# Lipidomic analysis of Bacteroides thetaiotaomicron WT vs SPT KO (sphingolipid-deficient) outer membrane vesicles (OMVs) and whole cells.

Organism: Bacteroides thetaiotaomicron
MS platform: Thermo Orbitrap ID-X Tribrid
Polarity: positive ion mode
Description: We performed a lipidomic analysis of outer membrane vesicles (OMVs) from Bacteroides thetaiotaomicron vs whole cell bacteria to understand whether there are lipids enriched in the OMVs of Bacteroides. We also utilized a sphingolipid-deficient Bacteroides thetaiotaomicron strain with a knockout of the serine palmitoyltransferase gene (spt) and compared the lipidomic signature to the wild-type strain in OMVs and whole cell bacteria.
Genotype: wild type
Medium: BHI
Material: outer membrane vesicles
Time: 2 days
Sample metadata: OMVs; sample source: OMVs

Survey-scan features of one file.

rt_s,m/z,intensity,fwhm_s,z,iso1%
481,271.227,1.5e6,3,1,18
481,537.392,7.0e5,4,1,34
481,499.436,6.3e5,3,1,35
482,521.418,1.3e7,5,1,32
482,516.463,5.5e6,4,1,32
482,939.727,7.7e5,4,1,70
482,641.510,5.2e6,3,1,39
482,663.492,7.7e5,3,1,37
482,679.457,5.6e5,3,1,36
482,658.537,5.4e5,3,1,38
487,578.512,1.5e7,6,1,37
487,556.530,1.1e7,6,1,37
487,1134.035,3.6e6,3,1,74
487,996.821,9.9e5,6,1,65
491,547.434,2.4e6,4,1,35
491,693.554,2.5e7,3,1,42
491,509.504,1.5e7,3,1,34
491,715.536,2.9e6,3,1,40
491,731.501,1.0e6,3,1,41
491,567.557,9.2e5,3,1,32
491,542.478,8.2e5,3,1,32
491,799.489,7.1e5,3,1,45
491,777.507,6.4e5,4,1,40
491,737.518,5.9e5,4,1,45
491,712.528,5.1e5,2,2,73
491,723.519,4.4e5,2,2,77
492,532.489,6.5e5,3,1,19
492,901.586,8.7e5,3,1,55
492,554.478,2.9e6,4,1,33
494,664.491,1.9e7,3,1,39
494,686.473,1.3e6,3,1,41
494,770.426,5.4e5,3,1,41
494,702.438,5.1e5,3,1,44
494,523.472,4.6e5,3,1,31
494,748.444,4.2e5,3,1,34
495,655.526,1.3e6,3,1,39
495,495.441,5.6e6,6,1,34
497,581.454,4.4e5,3,1,34
497,535.433,1.4e7,8,1,34
497,551.407,6.0e5,7,1,38
498,530.478,6.3e6,4,1,34
498,1047.878,3.7e6,6,1,72
498,299.258,1.7e6,3,1,18
498,271.227,1.3e6,3,1,15
498,953.742,7.4e5,8,1,64
498,513.452,6.3e5,4,1,31
499,1104.972,4.3e6,3,1,73
499,570.546,1.3e7,3,1,39
499,592.528,1.2e7,4,1,38
499,1162.066,1.7e6,2,1,75
499,536.166,1.8e6,3,1,41
499,1010.837,6.1e5,4,1,67
503,707.570,4.7e6,3,1,42
503,729.552,4.2e5,4,1,41
504,568.494,3.0e6,3,1,38
507,523.520,2.5e6,4,1,34
507,561.449,1.0e6,7,1,31
507,550.629,1.2e6,3,1,42
508,690.507,6.6e5,3,1,41
509,678.507,1.1e7,3,1,41
509,700.489,8.9e5,3,1,42
510,606.543,5.5e6,3,1,39
510,584.561,3.7e6,3,1,40
510,1133.003,1.2e6,3,1,82
511,967.758,6.5e5,3,1,61
512,1075.909,2.3e6,4,1,73
512,565.423,6.0e5,5,1,38
513,549.449,2.0e7,5,1,37
513,299.258,1.6e6,3,1,18
513,285.242,1.3e6,3,1,18
514,509.457,1.2e7,5,1,36
514,451.357,2.4e7,3,1,41
514,544.494,1.9e7,3,1,34
514,313.274,3.7e6,3,1,22
514,271.227,2.5e6,3,1,16
514,527.467,1.6e6,3,1,38
514,923.689,8.4e5,6,1,82
514,473.339,5.3e6,6,1,35
515,515.413,1.6e6,3,1,32
516,532.440,1.1e6,3,1,31
516,537.395,6.3e5,4,1,32
519,535.472,4.7e5,5,1,37
521,575.465,3.0e6,4,1,41
521,570.509,1.3e6,3,1,39
521,575.341,4.6e5,7,-,-
522,452.365,5.1e5,3,-,-
522,1111.992,4.4e5,2,1,52
522,537.535,1.8e8,3,1,38
522,559.517,3.8e7,3,1,38
522,1074.063,1.2e7,2,1,76
522,595.589,6.5e6,3,1,37
522,1096.045,4.9e6,2,1,74
522,282.280,1.1e6,3,1,20
522,575.491,7.8e5,3,1,36
522,538.514,4.3e5,3,-,-
523,977.825,7.0e5,3,1,55
523,1099.993,8.3e5,5,1,84
526,523.472,4.8e6,7,1,36
526,327.289,6.5e5,3,1,22
526,609.486,5.4e5,3,1,38
526,271.227,4.3e5,3,1,16
527,563.465,1.7e7,7,1,36
527,1103.940,3.8e6,4,1,73
527,299.258,2.0e6,3,1,20
527,981.773,8.1e5,6,1,67
527,541.483,6.3e5,4,1,36
528,558.510,8.2e6,4,-,-
528,579.439,6.1e5,7,1,40
528,754.620,8.3e5,3,1,49
533,563.551,9.9e5,9,1,41
534,663.517,1.8e6,4,1,38
535,780.635,1.0e6,3,1,52
537,551.551,8.2e6,3,1,39
537,574.536,9.3e5,3,1,20
539,589.480,1.2e6,6,1,39
540,584.525,5.2e5,4,-,-
540,537.488,5.7e6,5,1,39
541,995.789,9.7e5,5,1,67
542,577.480,1.9e7,5,1,38
542,572.525,1.2e7,3,1,37
542,1131.972,5.8e6,3,1,75
542,313.274,1.9e6,3,1,21
542,299.258,1.7e6,3,1,21
542,555.498,8.1e5,3,1,37
542,593.454,7.7e5,5,1,35
543,610.184,3.5e6,3,1,54
547,615.496,9.3e5,4,1,42
549,603.496,4.6e5,4,1,40
550,603.523,1.0e6,3,1,34
550,1005.857,9.8e5,3,1,58
551,565.566,3.3e8,3,1,39
551,587.548,5.3e7,3,1,39
551,1130.125,3.5e7,3,1,78
551,1152.108,1.5e7,3,1,84
551,623.620,9.9e6,3,1,38
551,551.504,3.8e6,5,1,31
551,1156.055,1.9e6,4,1,71
551,310.311,7.5e5,3,-,-
551,566.543,7.1e5,3,-,-
551,282.280,6.8e5,3,1,22
552,1118.018,8.7e5,3,1,75
553,548.504,2.9e7,3,1,39
553,591.496,1.0e7,5,1,40
553,553.459,9.5e6,4,1,37
553,586.541,7.5e6,3,-,-
553,475.415,6.1e6,3,1,34
553,419.352,2.8e6,3,1,28
553,1121.966,2.1e6,3,1,77
553,1160.003,1.1e6,3,1,79
553,327.289,1.1e6,3,1,23
553,531.477,9.7e5,3,1,40
553,299.258,9.5e5,3,1,17
554,569.433,8.8e5,4,1,35
556,1253.943,8.1e5,3,1,74
556,1228.014,5.0e5,3,1,81
556,663.454,1.9e7,3,1,45
556,685.436,4.5e6,3,1,48
556,680.481,4.3e6,3,1,45
556,721.507,1.0e6,3,1,40
560,591.583,1.1e6,8,1,40
561,691.549,2.6e6,4,1,41
561,686.593,4.6e5,4,1,39
562,617.388,9.3e5,17,1,40
564,579.583,7.5e6,3,1,41
564,601.564,2.2e6,3,1,38
566,617.512,1.5e6,4,1,41
566,612.556,5.9e5,4,1,56
567,565.519,9.2e5,5,1,42
568,605.512,5.4e6,5,1,41
569,600.556,2.1e6,4,-,-
573,643.527,6.3e5,4,1,43
576,594.573,4.6e5,3,-,-
576,593.598,1.7e8,2,1,42
576,615.580,3.9e7,3,1,40
576,1186.188,1.3e7,2,1,83
576,1208.170,5.8e6,2,1,79
576,651.651,4.3e6,2,1,39
576,631.554,7.4e5,3,1,48
576,1033.888,7.3e5,3,1,88
576,310.311,6.1e5,2,1,13
578,684.203,3.0e6,3,1,57
578,619.527,1.4e6,7,1,42
578,614.572,5.5e5,5,-,-
580,679.431,2.2e6,3,1,47
580,701.413,2.0e6,3,1,41
584,719.580,1.1e6,4,1,44
589,607.614,8.2e5,3,1,43
590,645.543,9.2e5,3,1,44
596,963.875,1.5e6,3,3,156
600,621.630,3.8e6,3,1,43
600,643.611,1.2e6,3,1,41
603,647.459,5.3e6,3,1,47
603,669.441,1.1e6,3,1,44
603,685.415,4.6e5,3,1,40
611,758.222,1.8e6,3,1,67
615,671.480,8.4e6,3,1,54
615,666.525,4.5e6,2,1,48
615,649.498,1.5e6,2,1,53
615,687.454,6.3e5,3,1,58
621,718.669,5.6e5,3,1,54
638,555.511,8.3e5,3,1,38
638,533.529,4.2e5,3,1,37
642,832.241,1.3e6,3,1,78
655,330.337,5.5e5,50,-,-
660,583.542,4.5e5,4,1,35
664,766.692,5.1e5,4,1,48
664,771.648,6.0e5,4,1,47
670,906.260,1.4e6,3,1,76
671,797.663,8.4e5,4,1,51
671,792.708,6.9e5,4,1,52
673,785.663,8.0e5,4,1,54
673,780.708,7.0e5,4,1,55
675,773.663,4.9e5,5,1,57
675,768.708,4.5e5,5,1,57
678,823.679,5.4e5,4,1,56
678,818.724,4.4e5,5,1,53
680,811.679,9.9e5,4,1,54
680,806.724,7.5e5,4,1,62
682,799.679,1.4e6,4,1,51
682,794.724,1.3e6,4,1,54
683,787.679,7.1e5,4,1,53
684,782.724,6.1e5,4,1,56
689,825.695,1.5e6,4,1,54
689,820.739,1.2e6,4,1,60
690,813.695,1.5e6,4,1,50
690,808.739,1.2e6,4,1,56
693,801.695,1.1e6,4,1,55
693,796.739,1.0e6,4,1,55
695,846.755,5.1e5,8,1,58
695,851.710,6.4e5,5,1,61
697,839.710,1.1e6,5,1,57
697,834.755,9.1e5,5,1,58
697,980.278,1.4e6,3,1,84
699,827.710,1.6e6,5,1,55
699,822.755,1.5e6,5,1,59
700,929.778,6.9e5,5,1,68
701,815.710,8.5e5,4,1,56
701,810.755,8.4e5,5,1,55
705,853.726,1.1e6,6,1,58
705,848.771,1.0e6,5,1,55
705,1230.958,7.2e5,12,-,-
707,836.771,8.9e5,5,1,63
707,1231.961,5.5e5,13,1,44
707,841.726,9.4e5,5,1,55
708,879.742,6.1e5,8,1,63
708,874.786,4.9e5,8,1,58
710,829.726,1.8e6,3,1,53
710,824.771,1.7e6,3,1,58
712,905.757,4.6e5,3,1,59
713,867.741,5.0e5,5,1,61
713,862.786,4.3e5,5,1,58
716,855.742,9.7e5,4,1,59
716,850.786,9.3e5,5,1,55
717,957.810,5.4e5,5,1,65
719,1244.973,1.4e6,15,1,79
720,641.964,8.2e5,15,2,78
721,881.757,8.3e5,5,1,58
721,876.802,7.5e5,5,1,63
723,1246.980,4.6e5,15,-,-
725,1054.297,1.1e6,4,1,93
726,907.773,8.6e5,3,1,66
726,902.818,7.6e5,3,1,63
729,852.802,1.1e6,3,1,58
729,857.757,1.0e6,3,1,54
737,1259.992,1.3e6,17,-,-
737,667.945,4.4e5,17,-,-
738,648.972,9.9e5,17,2,81
738,1260.995,5.3e5,16,-,-
739,1258.989,1.6e6,16,-,-
750,885.789,4.7e5,3,1,58
750,880.833,4.4e5,4,1,62
757,1128.316,7.7e5,4,1,109
758,1273.004,9.2e5,17,1,79
760,655.980,6.2e5,20,2,86
776,214.918,1.0e6,75,-,-
787,214.918,1.2e6,10,-,-
795,1202.335,5.6e5,5,-,-
796,1203.336,6.8e5,4,1,102
802,289.293,8.7e5,229,-,-
802,455.313,4.5e5,219,-,-
806,442.301,1.6e6,223,-,-
806,378.924,4.8e5,101,1,9
807,228.933,2.3e6,95,-,-
807,242.949,1.1e6,133,-,-
807,364.908,9.4e5,92,-,-
807,260.959,5.3e5,109,-,-
807,310.936,8.4e5,112,-,-
808,440.894,8.0e5,75,-,-
810,372.907,8.8e5,72,-,-
811,508.882,4.3e5,64,-,-
812,246.944,6.8e5,64,1,6
813,214.918,1.7e6,25,-,-
813,624.824,4.2e5,56,-,-
814,542.821,6.0e5,49,-,-
814,288.290,4.6e6,259,-,-
814,556.837,6.3e5,49,1,13
814,441.298,5.6e6,257,-,-
814,358.891,1.6e6,54,-,-
815,296.921,1.4e6,97,1,7
815,488.849,9.0e5,52,-,-
815,502.865,5.3e5,51,-,-
816,288.922,1.1e6,89,-,-
816,412.863,1.1e6,54,1,9
818,426.879,1.3e6,64,1,10
818,494.866,7.8e5,71,-,-
819,480.850,7.5e5,67,-,-
819,474.833,7.2e5,48,-,-
819,214.918,1.9e6,16,-,-
819,282.905,1.1e6,69,-,-
819,344.876,1.1e6,46,1,8
819,350.893,8.9e5,78,-,-
819,610.808,4.9e5,53,-,-
828,418.880,4.7e5,78,-,-
855,228.933,1.6e6,11,1,4
855,344.876,7.6e5,7,1,6
856,474.834,6.5e5,6,-,-
856,358.891,1.1e6,8,1,7
856,488.849,8.0e5,7,1,11
856,372.907,7.1e5,8,1,8
856,246.944,4.3e5,11,1,5
857,242.949,9.0e5,10,-,-
858,502.865,4.8e5,8,1,8
858,462.850,4.3e5,10,1,10
861,332.892,4.4e5,14,-,-
